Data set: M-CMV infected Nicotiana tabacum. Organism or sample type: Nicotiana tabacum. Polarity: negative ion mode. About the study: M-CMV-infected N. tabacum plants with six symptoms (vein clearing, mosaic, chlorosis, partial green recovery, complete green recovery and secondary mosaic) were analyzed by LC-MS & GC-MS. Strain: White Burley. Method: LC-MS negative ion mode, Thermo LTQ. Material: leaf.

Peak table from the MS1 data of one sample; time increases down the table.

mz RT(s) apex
972.7 330 1.6e3
703.7 330 1.5e3
564.8 330 1.2e3
399.2 330 2.7e3
556.5 330 2.5e3
493.6 330 1.7e3
864.5 330 1.7e3
247.3 330 1.7e3
743.5 330 1.5e3
962.6 330 1.2e3
629.3 330 1.1e3
777.6 331 3.2e3
258.4 331 2.4e3
960.4 331 1.9e3
479.6 331 1.6e3
679.5 331 1.4e3
356.9 331 5.5e3
665.3 331 4.8e3
375.1 331 4.7e3
371.4 331 3.7e3
846.9 331 3.6e3
683.9 331 3.2e3
643.3 331 2.6e3
416.3 331 2.3e3
758.0 331 2.3e3
842.8 331 2.2e3
780.9 331 2.0e3
264.2 331 2.0e3
968.7 331 2.0e3
312.5 331 1.6e3
955.0 331 1.4e3
607.6 331 1.4e3
468.8 331 1.0e3
664.5 332 5.2e3
321.4 332 4.6e3
391.4 332 3.5e3
350.8 332 3.5e3
889.4 332 2.6e3
523.5 332 2.6e3
317.5 332 2.6e3
